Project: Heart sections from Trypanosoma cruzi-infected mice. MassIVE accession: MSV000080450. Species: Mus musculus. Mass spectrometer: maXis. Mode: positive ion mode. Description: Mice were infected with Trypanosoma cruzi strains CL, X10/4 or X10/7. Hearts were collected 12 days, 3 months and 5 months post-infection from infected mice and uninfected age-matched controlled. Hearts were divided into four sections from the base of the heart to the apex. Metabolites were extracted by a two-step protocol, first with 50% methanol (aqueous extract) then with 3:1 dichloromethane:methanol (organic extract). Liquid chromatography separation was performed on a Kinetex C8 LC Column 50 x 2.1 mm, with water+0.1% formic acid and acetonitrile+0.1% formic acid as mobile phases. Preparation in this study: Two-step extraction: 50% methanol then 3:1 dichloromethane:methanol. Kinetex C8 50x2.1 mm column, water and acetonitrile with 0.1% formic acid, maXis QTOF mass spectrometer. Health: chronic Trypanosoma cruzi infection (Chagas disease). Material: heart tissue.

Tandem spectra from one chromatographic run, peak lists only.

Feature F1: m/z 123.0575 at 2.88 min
MZ = [123.0566, 106.0336, 96.0470, 80.0514, 78.0371];
intensity = [100.0, 9.0, 29.8, 50.5, 18.2];

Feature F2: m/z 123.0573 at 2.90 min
MZ = [123.0582, 105.0449, 96.0448, 80.0515, 78.0339];
intensity = [100.0, 4.5, 11.8, 90.7, 6.8];

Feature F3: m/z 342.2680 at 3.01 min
MZ = [285.2054, 144.1063, 119.0882, 105.0718, 91.0563, 85.0305, 79.0541];
intensity = [5.0, 4.6, 4.1, 6.9, 10.3, 100.0, 4.9];

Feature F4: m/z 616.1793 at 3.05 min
MZ = [616.1788, 614.1825, 613.4396, 559.1695, 558.1686, 557.1657, 555.1722, 500.1553, 499.1508, 498.1513, 497.1429, 496.1520, 495.1511, 484.1367, 483.1281, 482.1188, 468.1048, 219.1365, 184.0751, 104.1083, 86.0987, 76.0250];
intensity = [76.8, 4.8, 3.7, 5.8, 29.3, 81.0, 5.5, 6.0, 29.8, 100.0, 40.8, 8.5, 4.7, 5.2, 15.5, 3.6, 5.0, 3.9, 14.3, 3.5, 12.0, 3.1];

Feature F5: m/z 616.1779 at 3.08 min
MZ = [616.1774, 614.1813, 559.1706, 558.1672, 557.1639, 555.1674, 500.1589, 499.1527, 498.1501, 497.1428, 496.1534, 495.1495, 484.1291, 483.1278, 482.1196];
intensity = [56.8, 4.3, 3.3, 23.8, 61.9, 5.5, 4.4, 31.7, 100.0, 35.5, 8.4, 3.6, 5.7, 13.9, 3.9];

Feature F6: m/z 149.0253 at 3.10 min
MZ = [149.0255, 122.0379, 121.0336, 111.0452, 107.0843, 94.0391, 93.0721, 93.0363];
intensity = [100.0, 4.2, 83.5, 16.7, 5.4, 4.0, 2.6, 12.0];

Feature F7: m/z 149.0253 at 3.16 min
MZ = [149.0266, 122.0532, 121.0827, 121.0341, 113.9664, 111.0411, 94.0403, 93.0369, 81.0367, 77.0418];
intensity = [100.0, 16.0, 3.3, 86.4, 5.2, 10.9, 10.6, 9.2, 7.6, 10.9];

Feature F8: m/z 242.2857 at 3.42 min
MZ = [242.2884, 211.0573, 201.2007, 183.1695, 158.0719, 123.1145, 117.0723, 107.0538, 105.0441, 85.1036, 84.0805, 81.0733, 79.0591];
intensity = [100.0, 6.8, 12.7, 3.4, 11.2, 9.9, 10.9, 14.3, 12.1, 9.3, 15.5, 15.2, 4.7];

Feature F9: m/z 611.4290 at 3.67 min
MZ = [558.1683, 557.1614, 555.1639, 499.1605, 498.1527, 497.1458, 495.1477, 484.1383, 483.1287, 319.2230, 318.2136, 317.2108, 185.0768, 184.0742, 125.0020, 86.0984];
intensity = [4.6, 22.5, 5.4, 8.0, 54.9, 12.1, 4.6, 4.0, 6.4, 4.1, 18.8, 100.0, 6.0, 34.9, 17.4, 17.7];

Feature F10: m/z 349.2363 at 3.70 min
MZ = [349.2343, 347.2800, 347.1768, 331.2585, 305.1628, 218.1617, 207.0994, 207.0663, 188.9210, 175.1519, 155.0860, 147.1117, 146.9676, 146.0542, 144.0559, 124.0889, 123.0827, 121.0847, 121.0143, 120.0850, 107.0492, 105.0594, 93.0723, 89.0628, 84.0823, 83.0905, 82.0380];
intensity = [100.0, 6.0, 6.7, 8.7, 7.4, 7.4, 4.7, 6.0, 6.7, 5.5, 7.4, 6.9, 5.0, 6.2, 7.9, 6.7, 13.9, 9.9, 8.7, 8.4, 4.5, 6.7, 6.9, 9.7, 9.9, 8.7, 6.9];

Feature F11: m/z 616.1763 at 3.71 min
MZ = [616.1760, 614.1782, 559.1727, 558.1675, 557.1657, 500.1549, 499.1537, 498.1507, 497.1433, 496.1578, 485.1416, 484.1350, 483.1305, 470.1235, 319.2233, 317.2095, 184.0741, 86.0998];
intensity = [57.5, 5.2, 6.4, 27.3, 69.7, 5.2, 23.5, 100.0, 33.8, 9.6, 4.9, 6.5, 13.6, 3.1, 5.9, 9.1, 6.6, 3.1];

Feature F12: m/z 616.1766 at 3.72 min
MZ = [616.1763, 614.1766, 559.1688, 558.1694, 557.1648, 499.1583, 498.1476, 497.1423, 496.1527, 484.1282, 483.1267, 482.1212, 469.1053, 320.2268, 319.2263, 317.2070, 184.0745, 125.0019, 86.0983];
intensity = [78.7, 5.1, 4.0, 26.8, 68.9, 17.9, 100.0, 32.7, 13.6, 3.0, 10.7, 3.9, 3.1, 3.1, 7.8, 6.1, 16.5, 4.6, 8.9];
